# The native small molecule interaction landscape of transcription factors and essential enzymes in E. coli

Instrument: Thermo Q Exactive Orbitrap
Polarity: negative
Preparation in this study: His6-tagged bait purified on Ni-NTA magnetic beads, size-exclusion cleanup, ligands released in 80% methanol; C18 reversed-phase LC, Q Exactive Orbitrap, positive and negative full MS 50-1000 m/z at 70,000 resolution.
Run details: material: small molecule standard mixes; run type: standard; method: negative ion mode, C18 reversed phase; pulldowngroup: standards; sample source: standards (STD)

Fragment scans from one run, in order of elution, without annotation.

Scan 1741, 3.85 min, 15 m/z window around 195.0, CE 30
168.9|999
191.0|995
150.9|706
178.9|706
169.0|635
62.0|612
161.0|504
147.0|385
183.0|251
193.1|191
119.0|190
164.9|186
59.0|184
154.9|181
91.0|170
181.0|154
191.1|153
155.1|152
103.1|149
189.0|141
192.0|139
125.1|138
173.0|130
135.0|126
183.0|126
105.0|126
155.1|123
75.0|122
179.0|107
103.0|106
59.0|102
123.0|99
153.0|98
139.1|98
170.0|94
155.9|93

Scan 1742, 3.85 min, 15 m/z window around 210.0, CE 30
181.0|999
160.6|750
182.0|226
174.6|203
193.1|175
183.0|166
144.0|160
153.0|152
163.0|122
204.0|113
190.1|112
196.9|112
161.1|109
207.0|102
135.0|94
177.0|94
139.1|81
179.0|80
178.1|77
204.1|72
57.0|69
195.0|68
167.0|67
198.0|66
189.0|65
161.0|62
180.1|62
119.0|58
209.0|55
175.1|55
192.1|55
206.1|54
164.9|50
155.0|48
164.1|45
131.0|44

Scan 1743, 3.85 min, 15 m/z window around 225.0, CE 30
196.9|999
178.9|339
177.0|162
190.0|116
219.1|106
205.0|102
224.9|96
119.0|85
179.0|84
192.9|79
195.0|77
191.0|75
103.0|68
198.9|67
191.0|67
133.0|66
189.0|63
168.9|62
164.9|61
181.0|59
197.9|54
150.9|52
147.0|51
75.0|51
131.0|50
162.0|44
89.0|39
105.0|37
161.0|37
175.0|35
203.0|33
180.9|31
193.0|30
221.2|30
163.0|28
117.0|28

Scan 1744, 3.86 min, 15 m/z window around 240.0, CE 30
225.1|999
205.0|953
103.0|943
196.9|932
131.0|750
181.2|720
219.0|599
177.0|589
147.0|565
119.0|551
192.9|533
217.0|523
211.0|520
191.0|507
133.0|461
75.0|318
206.9|288
89.0|270
179.0|257
189.0|252
175.0|237
105.0|225
220.9|212
117.0|203
178.9|188
164.9|184
159.0|164
224.2|155
226.2|143
161.0|132
232.9|129
239.0|125
218.0|124
190.0|122
168.9|114
91.0|110

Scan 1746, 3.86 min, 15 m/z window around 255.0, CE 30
147.0|999
103.0|585
131.0|577
220.9|552
119.0|528
232.9|427
133.0|415
175.0|383
192.9|299
205.0|245
248.9|192
206.9|188
161.0|151
117.0|140
105.0|136
255.2|126
234.9|108
177.0|105
132.0|84
179.0|82
210.9|77
164.9|76
104.0|75
233.0|73
159.0|67
121.0|65
121.0|64
233.9|63
89.0|63
136.9|53
119.0|51
75.0|50
219.0|44
189.0|44
218.9|43
253.1|41

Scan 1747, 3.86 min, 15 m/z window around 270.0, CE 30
147.0|999
175.0|534
134.0|474
119.0|441
133.0|326
127.1|311
220.9|264
248.9|245
121.0|233
161.0|157
131.0|150
192.9|118
206.9|91
103.0|83
234.9|73
97.0|66
265.1|65
147.0|63
159.0|53
105.0|47
107.0|31
117.0|30
222.9|30
233.2|29
205.2|28
179.0|27
136.9|26
164.9|25
119.0|22
93.0|22
132.0|22
148.0|21

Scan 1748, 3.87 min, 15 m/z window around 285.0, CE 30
147.0|999
175.0|630
131.0|266
133.0|243
119.0|173
161.0|136
159.0|121
220.9|103
248.9|79
276.9|73
103.0|50
97.0|36
176.0|36
183.0|34
284.0|34
283.3|34
121.0|34
132.0|34
148.0|33
192.9|32
257.0|30
222.9|30
282.9|29
206.9|27
164.9|24
134.0|23
135.0|23
236.9|21
151.0|20

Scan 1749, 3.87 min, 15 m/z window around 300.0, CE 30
284.0|999
299.1|337
285.0|169
147.0|109
175.0|76
300.1|60
256.0|54
297.2|37
151.0|25
286.0|23

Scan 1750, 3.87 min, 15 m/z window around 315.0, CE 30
311.2|999
183.0|573
312.2|199
147.0|85
197.0|80
255.0|66
313.2|65
184.0|60
199.2|58
278.9|55
80.0|52
236.9|50
97.0|49
175.0|40
306.9|40
309.2|39
227.0|35
264.9|33
250.9|32
313.1|31
220.9|30
280.9|29
294.9|28
151.0|27
178.9|26
185.0|25
170.0|25
266.9|24
256.0|23
271.0|21
254.9|20

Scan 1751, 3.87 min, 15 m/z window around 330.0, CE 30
297.0|999
269.0|893
329.1|830
278.9|816
255.0|795
299.1|776
284.0|712
306.9|669
322.9|662
294.9|611
325.2|540
298.0|539
183.0|455
266.9|451
256.0|409
323.2|408
280.9|402
326.1|362
147.0|358
227.0|319
250.9|300
308.9|298
220.9|297
290.9|287
264.9|265
262.9|263
238.9|262
327.1|261
119.0|243
175.0|240
252.9|236
236.9|234
69.0|219
167.0|210
283.0|210
327.3|209

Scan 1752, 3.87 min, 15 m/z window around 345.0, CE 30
278.9|999
306.9|834
322.9|762
147.0|740
250.9|656
334.9|655
183.0|639
294.9|553
341.1|458
220.9|457
280.9|366
119.0|342
308.9|253
177.0|246
181.0|235
266.9|234
310.9|202
175.0|201
336.9|199
133.0|192
266.9|184
191.0|182
320.9|172
87.0|169
222.9|169
161.0|150
103.0|143
192.9|143
262.9|140
268.9|139
238.9|136
205.0|132
344.9|126
186.5|119
149.0|117
53.8|117

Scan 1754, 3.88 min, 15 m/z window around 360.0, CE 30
278.9|999
306.9|815
147.0|631
334.9|594
355.2|516
350.9|479
294.9|435
322.9|418
183.0|409
266.9|355
116.0|330
206.9|317
205.0|311
280.9|289
250.9|285
175.0|260
222.9|245
220.9|242
326.9|211
264.9|209
356.9|203
310.9|187
296.9|160
254.9|159
97.0|157
354.9|157
308.9|151
177.0|151
238.9|148
245.1|148
279.9|147
234.9|147
87.0|146
336.9|146
335.9|136
119.0|134

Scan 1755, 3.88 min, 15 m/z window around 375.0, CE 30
147.0|999
294.9|689
266.9|562
350.9|556
322.9|497
175.0|445
278.9|441
306.9|376
220.9|366
334.9|350
205.0|287
362.9|280
119.0|263
131.0|257
232.9|233
250.9|186
222.9|186
192.9|178
217.0|164
308.9|150
248.9|148
234.9|147
260.9|146
133.0|136
103.0|136
219.0|135
183.0|125
189.0|115
105.0|115
159.0|112
236.9|104
335.9|94
119.0|86
280.9|85
289.8|84
57.0|83

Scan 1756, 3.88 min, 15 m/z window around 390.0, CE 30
147.0|999
175.0|677
232.9|525
294.9|458
133.0|378
103.0|325
131.0|320
119.0|302
260.9|280
322.9|263
266.9|262
220.9|247
350.9|240
190.1|215
248.9|208
205.0|203
378.9|192
234.9|126
382.9|121
278.9|107
310.9|105
159.0|97
306.9|92
161.0|91
222.9|89
245.1|88
231.1|87
334.9|86
204.1|82
206.9|78
192.9|77
262.9|77
276.9|73
328.9|71
215.1|64
57.0|63

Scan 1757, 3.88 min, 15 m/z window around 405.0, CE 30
147.0|999
175.0|653
276.9|340
248.9|287
119.0|205
220.9|176
259.1|135
133.0|114
294.9|88
131.0|82
149.0|69
161.0|63
378.9|54
192.9|51
159.0|51
266.9|50
91.8|50
354.9|45
278.9|44
350.9|44
250.9|43
229.1|40
310.9|39
322.9|36
280.9|35
252.9|34
87.0|33
103.0|33
234.9|32
275.0|30
246.9|29
121.0|29
326.4|28
79.1|28
93.7|27
382.9|27

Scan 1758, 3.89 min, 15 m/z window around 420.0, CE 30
147.0|999
175.0|870
119.0|172
366.9|160
276.9|121
131.0|116
311.2|111
133.0|99
161.0|89
159.0|87
193.1|76
220.9|75
368.0|67
149.0|63
406.9|63
304.9|62
57.0|62
356.9|60
352.9|60
248.9|60
183.0|56
384.9|51
284.0|51
297.2|44
278.9|42
282.9|40
367.9|38
322.9|36
69.0|36
373.3|35
340.9|34
302.1|33
217.9|31
170.1|31
77.5|31
88.1|30

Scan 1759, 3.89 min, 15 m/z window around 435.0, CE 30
179.1|999
147.0|754
175.0|609
434.2|481
116.1|250
192.1|183
350.2|179
382.9|152
156.1|128
180.1|127
235.1|110
304.2|101
119.0|94
284.0|91
276.1|90
304.9|88
311.2|86
410.9|82
294.9|78
435.2|71
264.9|66
193.1|63
207.1|53
206.0|51
180.1|49
101.1|49
297.3|45
220.2|43
141.1|43
55.4|41
423.9|41
229.8|41
262.0|40
143.1|38
95.2|36
81.0|35

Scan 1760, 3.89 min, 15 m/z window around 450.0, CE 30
74.0|999
448.3|622
449.3|209
450.3|43
386.3|35
147.0|26
75.0|22
84.0|22

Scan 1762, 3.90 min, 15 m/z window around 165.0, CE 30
69.0|999
119.0|518
133.0|475
147.0|230
105.0|170
131.0|169
103.0|149
91.0|49
136.9|40
161.0|39
132.0|29
150.9|27
138.9|21

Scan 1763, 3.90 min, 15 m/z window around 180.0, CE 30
147.0|999
119.0|560
175.0|62
154.9|40
168.9|35
151.0|34
150.9|27
148.0|26
91.0|22

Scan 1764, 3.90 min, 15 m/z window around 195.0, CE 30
191.0|999
168.9|869
62.0|745
178.9|743
150.9|654
169.0|640
161.0|427
147.0|357
119.0|267
183.0|235
164.9|206
149.0|205
154.9|202
183.0|202
135.0|165
59.0|163
192.0|149
193.1|149
125.1|138
181.0|135
75.0|134
103.1|125
91.0|121
133.0|119
156.9|118
177.0|112
163.0|112
139.1|104
155.1|103
151.0|97
165.0|94
187.0|91
195.1|91
170.0|89
179.0|88
123.0|87

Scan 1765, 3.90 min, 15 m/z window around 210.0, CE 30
181.0|999
160.6|636
174.6|225
182.0|215
144.0|210
183.0|182
161.1|181
153.0|179
204.0|147
135.0|134
193.1|126
163.0|114
198.0|109
190.1|103
91.0|97
177.0|90
196.9|87
189.0|87
179.0|78
207.0|78
206.1|77
195.0|73
135.0|72
192.1|70
139.1|68
119.0|68
164.9|67
167.0|61
178.1|59
204.1|56
209.0|52
161.0|50
169.1|47
125.1|46
180.1|46
164.1|44

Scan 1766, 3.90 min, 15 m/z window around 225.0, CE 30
196.9|999
178.9|356
177.0|148
224.9|110
204.9|91
181.0|88
103.0|87
195.0|85
119.0|84
192.9|75
189.0|74
198.9|69
179.0|69
168.9|69
164.9|64
75.0|63
133.0|61
131.0|58
197.9|55
105.0|54
221.2|52
191.0|51
89.0|50
147.0|49
150.9|44
190.0|43
175.0|39
95.0|37
163.0|35
161.0|34
91.0|30
219.1|29
200.9|29
117.0|27
149.0|26
206.9|24

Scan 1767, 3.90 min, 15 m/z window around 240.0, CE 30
196.9|999
103.0|951
219.0|824
205.0|799
225.1|763
131.0|713
211.0|688
147.0|581
217.0|553
181.2|549
177.0|536
119.0|521
133.0|517
191.0|481
192.9|427
206.9|338
75.0|268
117.0|257
105.0|256
89.0|256
189.0|238
220.9|236
179.0|221
175.0|218
178.9|205
236.1|193
232.9|180
164.9|155
161.0|152
218.0|149
159.0|130
239.0|117
192.9|117
224.2|116
194.9|105
190.0|104

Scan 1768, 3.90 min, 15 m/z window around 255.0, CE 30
147.0|999
103.0|682
131.0|617
119.0|556
220.9|484
133.0|474
232.9|433
175.0|383
192.9|311
205.0|249
206.9|230
117.0|210
161.0|189
248.9|152
105.0|146
255.2|130
234.9|102
164.9|92
177.0|90
119.0|78
104.0|75
75.0|73
210.9|70
89.0|65
233.0|65
132.0|63
159.0|59
121.0|59
233.9|58
189.0|58
213.1|55
231.0|52
179.0|51
91.0|47
118.0|44
219.0|42

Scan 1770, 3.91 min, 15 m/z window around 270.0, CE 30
147.0|999
134.0|612
175.0|476
119.0|390
127.1|319
133.0|318
248.9|261
220.9|260
121.0|236
192.9|136
131.0|131
161.0|129
147.0|91
97.0|72
206.9|72
234.9|66
103.0|61
265.1|52
233.2|49
159.0|46
107.0|46
105.0|40
117.0|36
164.9|36
267.1|26
91.8|26
205.2|24
252.0|23
121.0|20
132.0|20
91.0|20

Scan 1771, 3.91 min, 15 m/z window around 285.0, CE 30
147.0|999
175.0|548
131.0|271
133.0|232
119.0|189
159.0|103
161.0|100
220.9|84
276.9|77
248.9|69
103.0|62
97.0|36
121.0|35
132.0|33
192.9|30
279.2|28
135.0|25
148.0|24
134.0|23
280.9|23
238.9|22
183.0|22
105.0|21
176.0|20
278.1|20
236.9|20
257.0|20
160.0|20
121.0|20

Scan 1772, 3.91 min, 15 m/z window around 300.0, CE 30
284.0|999
299.1|320
285.0|182
147.0|176
175.0|152
300.1|60
256.0|51
297.2|40
286.0|32
119.0|23

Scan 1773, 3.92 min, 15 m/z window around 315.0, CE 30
311.2|999
183.0|628
312.2|194
184.0|65
313.2|46
197.0|41
147.0|39
236.9|32
278.9|24
185.0|24
170.0|23
309.2|22
264.9|22

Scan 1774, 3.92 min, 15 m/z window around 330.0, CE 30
278.9|999
325.2|780
294.9|691
306.9|656
297.0|646
269.0|639
183.0|611
322.9|604
147.0|565
220.9|479
327.1|477
266.9|466
250.9|446
280.9|427
284.0|381
327.3|379
323.2|375
329.1|349
255.0|349
262.9|345
290.9|317
308.9|310
192.9|299
299.1|297
119.0|276
298.0|255
256.0|249
238.9|232
264.9|228
252.9|228
206.9|227
236.9|224
167.0|214
69.0|201
307.9|198
148.0|195

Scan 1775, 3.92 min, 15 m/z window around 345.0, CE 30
278.9|999
306.9|961
147.0|775
322.9|752
341.1|617
294.9|570
250.9|524
334.9|515
183.0|495
175.0|409
220.9|361
266.9|357
119.0|333
326.9|332
280.9|322
308.9|294
266.9|249
328.9|238
310.9|233
181.0|229
133.0|223
177.0|218
192.9|216
324.9|215
296.9|200
290.9|198
268.9|187
248.9|186
262.9|180
191.0|178
161.0|175
282.9|174
91.8|165
318.9|159
206.9|156
251.9|153

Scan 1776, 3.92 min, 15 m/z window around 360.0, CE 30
306.9|999
278.9|875
147.0|762
294.9|720
334.9|706
322.9|664
355.2|560
205.0|526
266.9|439
350.9|433
97.0|412
250.9|386
183.0|343
220.9|321
175.0|302
206.9|301
354.9|301
308.9|279
296.9|272
264.9|240
119.0|231
238.9|225
133.0|223
324.9|223
307.9|216
222.9|211
280.9|201
335.9|195
326.9|187
326.9|173
290.9|166
279.9|164
131.0|158
87.0|158
336.9|157
353.2|149

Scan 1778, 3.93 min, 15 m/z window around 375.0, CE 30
147.0|999
294.9|765
322.9|667
350.9|607
266.9|575
278.9|484
306.9|441
175.0|416
220.9|409
119.0|387
334.9|340
131.0|326
103.0|266
222.9|255
362.9|252
192.9|242
250.9|238
217.0|229
248.9|214
205.0|204
232.9|192
219.0|190
149.0|174
280.9|165
335.9|151
161.0|147
245.0|142
105.0|128
296.9|127
260.9|126
133.0|123
97.1|117
234.9|117
183.0|115
194.9|115
206.9|108

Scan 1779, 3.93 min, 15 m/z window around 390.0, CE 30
147.0|999
175.0|630
350.9|431
232.9|382
294.9|354
260.9|346
133.0|334
131.0|324
248.9|298
119.0|272
205.0|250
220.9|250
103.0|227
322.9|218
378.9|214
190.1|199
266.9|196
231.1|170
234.9|165
382.9|132
192.9|112
334.9|110
161.0|102
233.9|100
192.1|97
278.9|96
310.9|85
87.0|80
276.9|79
282.9|72
187.1|71
246.9|69
354.9|64
206.9|63
326.9|62
245.1|58

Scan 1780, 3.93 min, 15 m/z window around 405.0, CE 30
147.0|999
175.0|676
276.9|328
248.9|265
119.0|261
220.9|240
259.1|165
133.0|107
294.9|90
161.0|76
192.9|74
131.0|68
149.0|67
378.9|65
310.9|54
231.1|50
103.0|49
229.1|43
354.9|42
246.9|38
278.9|38
206.9|37
368.9|37
121.0|36
322.9|33
382.9|32
234.9|30
277.9|29
275.0|29
308.9|29
284.0|28
311.2|28
274.9|27
121.0|27
159.0|26
266.9|25

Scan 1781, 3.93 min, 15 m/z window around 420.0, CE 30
147.0|999
175.0|836
311.2|254
119.0|206
161.0|119
276.9|113
133.0|107
220.9|104
131.0|102
366.9|98
304.9|97
159.0|73
57.0|64
356.9|56
296.9|54
248.9|53
394.9|51
339.9|44
217.1|42
338.9|41
174.8|40
151.0|40
97.6|40
60.5|40
183.0|39
334.9|39
350.9|38
59.0|37
176.0|37
100.9|36
55.9|36
187.0|36
148.0|35
216.9|34
270.5|34
58.6|32

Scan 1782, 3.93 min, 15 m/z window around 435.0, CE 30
179.1|999
147.0|795
175.0|673
434.2|451
116.1|261
350.2|167
311.2|163
382.9|151
180.1|147
435.2|129
192.1|125
119.0|108
304.9|105
156.1|102
304.2|95
354.9|84
410.9|79
276.1|79
193.1|78
235.1|73
312.2|70
183.0|68
101.1|65
310.9|63
284.0|63
328.9|61
275.2|52
100.1|51
236.9|50
434.9|46
195.0|46
372.8|46
188.3|45
97.1|40
101.9|39
182.2|38

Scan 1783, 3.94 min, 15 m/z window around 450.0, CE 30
74.0|999
448.3|681
449.3|191
386.3|44
450.3|34
75.0|31
175.0|24

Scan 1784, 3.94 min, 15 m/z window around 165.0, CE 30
69.0|999
119.0|518
133.0|499
147.0|229
105.0|188
131.0|174
103.0|145
91.0|55
136.9|49
161.0|33
132.0|26
150.9|25

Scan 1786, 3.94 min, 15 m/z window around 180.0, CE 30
147.0|999
119.0|556
175.0|63
154.9|43
168.9|38
151.0|32
148.0|27
